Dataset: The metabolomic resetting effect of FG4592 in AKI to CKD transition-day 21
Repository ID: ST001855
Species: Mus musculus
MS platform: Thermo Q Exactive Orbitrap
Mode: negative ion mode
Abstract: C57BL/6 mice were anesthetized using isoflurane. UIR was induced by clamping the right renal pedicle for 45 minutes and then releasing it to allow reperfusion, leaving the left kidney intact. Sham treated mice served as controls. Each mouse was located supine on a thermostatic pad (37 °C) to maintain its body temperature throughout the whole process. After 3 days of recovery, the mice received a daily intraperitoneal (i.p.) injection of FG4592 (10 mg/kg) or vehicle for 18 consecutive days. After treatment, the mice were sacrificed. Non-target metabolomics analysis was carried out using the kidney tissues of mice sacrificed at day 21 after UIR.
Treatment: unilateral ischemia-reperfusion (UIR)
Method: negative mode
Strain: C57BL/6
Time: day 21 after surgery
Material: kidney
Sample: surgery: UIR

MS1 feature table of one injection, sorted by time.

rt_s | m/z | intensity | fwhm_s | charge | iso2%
464 | 337.124 | 2.7e4 | 4 | - | -
465 | 186.113 | 2.3e5 | 5 | 1 | -
465 | 171.102 | 8.1e4 | 38 | - | -
465 | 247.832 | 3.4e4 | 3 | - | -
465 | 897.353 | 2.9e4 | 2 | - | -
465 | 148.039 | 2.9e4 | 5 | - | -
465 | 210.915 | 1.3e5 | 3 | - | -
465 | 208.918 | 1.3e5 | 3 | - | -
465 | 212.912 | 4.0e4 | 4 | - | -
465 | 176.046 | 2.6e4 | 25 | - | -
465 | 131.034 | 2.4e5 | 21 | - | -
465 | 254.140 | 2.2e5 | 4 | 1 | -
465 | 183.004 | 7.7e4 | 6 | - | -
465 | 214.108 | 3.4e4 | 10 | - | -
467 | 87.007 | 4.2e5 | 17 | - | -
467 | 137.023 | 2.8e5 | 8 | - | -
467 | 208.934 | 1.3e5 | 116 | - | -
467 | 210.931 | 5.9e4 | 111 | - | -
467 | 385.188 | 5.5e4 | 4 | - | -
467 | 313.954 | 2.6e4 | 2 | - | -
467 | 286.913 | 2.9e4 | 23 | - | -
467 | 286.935 | 2.7e4 | 4 | - | -
468 | 162.019 | 1.3e5 | 400 | - | -
468 | 109.003 | 4.2e5 | 15 | - | -
469 | 235.954 | 8.4e4 | 20 | - | -
469 | 255.161 | 3.0e4 | 16 | - | -
470 | 196.061 | 5.4e4 | 5 | - | -
470 | 417.120 | 6.3e4 | 5 | - | -
470 | 150.041 | 2.8e4 | 5 | - | -
470 | 308.126 | 7.2e4 | 5 | - | -
470 | 341.125 | 3.9e4 | 3 | - | -
471 | 124.039 | 3.4e5 | 117 | - | -
471 | 213.088 | 2.9e4 | 38 | - | -
472 | 375.961 | 2.2e5 | 4 | - | -
472 | 350.939 | 2.0e5 | 3 | - | -
472 | 308.971 | 6.9e4 | 3 | - | -
472 | 310.968 | 6.5e4 | 3 | - | -
472 | 360.967 | 5.1e4 | 4 | - | -
472 | 408.897 | 4.2e4 | 2 | - | -
472 | 187.051 | 3.4e4 | 7 | - | -
473 | 168.988 | 6.8e4 | 7 | - | -
473 | 420.152 | 3.7e4 | 3 | - | -
473 | 391.894 | 3.6e4 | 3 | - | -
473 | 304.133 | 3.1e4 | 4 | - | -
473 | 403.162 | 2.8e4 | 3 | - | -
473 | 172.007 | 2.6e4 | 5 | - | -
474 | 409.093 | 6.4e4 | 4 | - | -
474 | 419.122 | 2.7e4 | 3 | - | -
474 | 382.130 | 2.3e5 | 4 | 1 | -
474 | 355.111 | 2.2e5 | 4 | - | -
474 | 357.108 | 8.6e4 | 3 | - | -
474 | 436.112 | 5.4e4 | 4 | - | -
474 | 277.123 | 4.8e4 | 4 | - | -
474 | 373.116 | 4.2e4 | 3 | - | -
474 | 212.979 | 3.6e4 | 6 | - | -
474 | 331.152 | 3.1e4 | 4 | - | -
475 | 124.039 | 3.4e5 | 5 | - | -
475 | 254.050 | 3.0e4 | 4 | - | -
475 | 241.073 | 2.8e4 | 3 | - | -
476 | 190.897 | 4.0e4 | 7 | - | -
476 | 313.121 | 8.8e4 | 7 | - | -
476 | 309.102 | 7.1e4 | 9 | - | -
476 | 238.109 | 2.6e4 | 4 | - | -
477 | 213.025 | 1.2e5 | 43 | - | -
477 | 293.935 | 4.0e4 | 4 | - | -
477 | 293.017 | 3.1e4 | 3 | - | -
477 | 159.055 | 2.9e4 | 10 | - | -
478 | 291.938 | 4.0e4 | 4 | - | -
478 | 87.007 | 4.1e5 | 7 | - | -
478 | 207.012 | 6.0e4 | 5 | - | -
479 | 137.023 | 2.8e5 | 21 | - | -
479 | 253.018 | 7.5e4 | 4 | - | -
479 | 182.009 | 7.4e4 | 8 | - | -
479 | 252.010 | 4.5e4 | 3 | - | -
479 | 212.999 | 4.5e4 | 154 | - | -
479 | 488.161 | 3.1e4 | 3 | - | -
480 | 364.141 | 1.4e5 | 4 | 1 | -
481 | 232.865 | 3.7e4 | 5 | - | -
481 | 458.217 | 3.1e4 | 3 | - | -
482 | 230.868 | 2.9e5 | 5 | - | -
482 | 254.140 | 6.0e4 | 4 | - | -
482 | 131.034 | 2.2e5 | 4 | - | -
483 | 150.040 | 2.6e4 | 3 | - | -
484 | 263.060 | 3.3e4 | 6 | - | -
484 | 283.085 | 2.6e4 | 13 | - | -
485 | 160.039 | 2.7e5 | 3 | - | -
485 | 364.181 | 4.9e4 | 4 | - | -
485 | 252.034 | 4.1e4 | 3 | - | -
485 | 213.015 | 9.7e4 | 4 | - | -
485 | 227.038 | 2.9e4 | 4 | - | -
486 | 87.007 | 4.4e5 | 12 | - | -
486 | 291.938 | 5.8e4 | 4 | - | -
486 | 273.171 | 5.0e4 | 8 | - | -
486 | 174.022 | 3.8e4 | 6 | - | -
486 | 217.030 | 3.3e4 | 78 | - | -
486 | 122.023 | 4.8e5 | 3 | - | -
486 | 293.935 | 5.8e4 | 4 | - | -
487 | 144.915 | 4.5e4 | 36 | - | -
487 | 202.000 | 3.7e4 | 4 | - | -
487 | 197.118 | 2.6e4 | 15 | - | -
487 | 124.039 | 3.3e5 | 5 | - | -
487 | 268.039 | 8.8e4 | 5 | - | -
487 | 266.140 | 4.2e4 | 4 | - | -
487 | 245.140 | 4.0e4 | 15 | - | -
488 | 215.032 | 7.0e4 | 87 | - | -
488 | 116.034 | 2.3e5 | 12 | - | -
489 | 255.993 | 7.3e4 | 5 | - | -
489 | 298.039 | 3.0e4 | 4 | - | -
489 | 152.045 | 2.9e4 | 66 | - | -
489 | 286.167 | 2.6e4 | 11 | - | -
489 | 508.223 | 3.9e4 | 3 | - | -
490 | 256.156 | 4.4e4 | 5 | - | -
490 | 222.059 | 2.8e4 | 3 | - | -
490 | 124.039 | 3.4e5 | 7 | - | -
491 | 169.991 | 3.8e4 | 5 | - | -
491 | 361.151 | 2.9e4 | 5 | - | -
491 | 369.229 | 2.9e4 | 9 | - | -
491 | 241.145 | 3.5e4 | 10 | - | -
491 | 387.204 | 2.6e4 | 3 | - | -
492 | 131.034 | 2.3e5 | 13 | - | -
492 | 150.041 | 2.7e4 | 8 | - | -
492 | 263.133 | 2.6e4 | 18 | - | -
493 | 136.998 | 1.8e5 | 101 | - | -
493 | 201.113 | 1.0e5 | 8 | - | -
493 | 122.023 | 4.8e5 | 7 | - | -
494 | 200.129 | 4.8e4 | 6 | - | -
494 | 313.932 | 3.1e4 | 38 | - | -
494 | 289.166 | 2.7e4 | 8 | - | -
494 | 539.124 | 4.7e4 | 3 | 1 | -
494 | 314.124 | 3.6e4 | 6 | - | -
494 | 168.029 | 3.1e4 | 15 | - | -
495 | 151.025 | 3.3e5 | 40 | - | -
495 | 109.003 | 4.9e5 | 29 | - | -
495 | 284.080 | 4.2e5 | 3 | 1 | -
495 | 313.120 | 1.8e5 | 7 | - | -
495 | 242.052 | 2.6e4 | 38 | - | -
496 | 508.223 | 3.5e4 | 4 | - | -
496 | 377.086 | 2.6e4 | 33 | - | -
496 | 116.034 | 2.4e5 | 10 | - | -
497 | 122.023 | 4.6e5 | 4 | - | -
497 | 261.071 | 3.8e4 | 4 | - | -
497 | 514.326 | 1.4e5 | 3 | 1 | -
497 | 487.307 | 8.4e4 | 3 | 1 | 29
497 | 242.140 | 6.3e4 | 5 | - | -
497 | 219.124 | 3.9e4 | 6 | - | -
498 | 278.107 | 7.2e4 | 5 | - | -
499 | 169.086 | 4.5e4 | 8 | - | -
499 | 293.064 | 1.1e5 | 4 | - | -
499 | 281.140 | 3.1e4 | 11 | - | -
500 | 185.081 | 6.5e4 | 306 | - | -
501 | 109.003 | 5.0e5 | 4 | - | -
501 | 124.039 | 3.4e5 | 4 | - | -
501 | 137.023 | 3.2e5 | 15 | - | -
501 | 131.034 | 2.4e5 | 12 | - | -
501 | 273.884 | 4.3e4 | 76 | - | -
502 | 229.053 | 6.0e4 | 4 | - | -
502 | 515.088 | 7.7e4 | 4 | 1 | -
502 | 109.003 | 5.1e5 | 2 | - | -
502 | 143.914 | 2.6e5 | 13 | - | -
502 | 247.155 | 1.2e5 | 7 | 1 | -
503 | 223.097 | 2.6e4 | 6 | - | -
504 | 302.198 | 8.0e4 | 9 | - | -
504 | 124.039 | 3.4e5 | 4 | - | -
505 | 142.050 | 3.3e5 | 155 | - | -
505 | 263.129 | 1.4e5 | 6 | 1 | -
505 | 257.176 | 9.3e4 | 12 | 1 | -
506 | 122.023 | 4.8e5 | 9 | - | -
506 | 151.025 | 3.2e5 | 14 | - | -
506 | 268.085 | 5.6e4 | 3 | - | -
506 | 320.151 | 5.2e4 | 4 | - | -
506 | 87.007 | 4.2e5 | 19 | - | -
506 | 268.156 | 2.7e4 | 3 | - | -
506 | 256.156 | 2.6e4 | 5 | - | -
507 | 109.003 | 4.9e5 | 7 | - | -
507 | 152.071 | 2.6e4 | 15 | - | -
508 | 273.171 | 9.3e4 | 8 | - | -
508 | 131.034 | 2.2e5 | 2 | - | -
509 | 124.039 | 3.3e5 | 4 | - | -
509 | 393.066 | 9.4e4 | 5 | 1 | -
509 | 170.985 | 3.4e4 | 7 | - | -
509 | 336.149 | 3.2e4 | 4 | - | -
509 | 371.129 | 2.8e4 | 3 | - | -
510 | 379.162 | 1.4e5 | 3 | 1 | -
510 | 396.152 | 1.3e5 | 3 | 1 | -
510 | 369.133 | 1.0e5 | 3 | - | -
510 | 157.086 | 8.0e4 | 32 | - | -
510 | 172.040 | 4.0e4 | 10 | - | -
511 | 145.050 | 1.7e5 | 231 | - | -
511 | 272.884 | 1.7e5 | 81 | - | -
511 | 129.054 | 2.4e5 | 104 | - | -
512 | 109.003 | 4.8e5 | 3 | - | -
512 | 333.008 | 1.5e5 | 4 | 1 | -
512 | 265.029 | 6.1e4 | 4 | - | -
512 | 303.145 | 3.9e4 | 5 | - | -
512 | 143.914 | 2.3e5 | 8 | - | -
512 | 210.113 | 1.7e5 | 4 | - | -
512 | 190.050 | 2.7e4 | 13 | - | -
512 | 472.238 | 2.6e4 | 11 | - | -
512 | 122.023 | 4.8e5 | 5 | - | -
513 | 284.080 | 4.9e5 | 3 | 1 | -
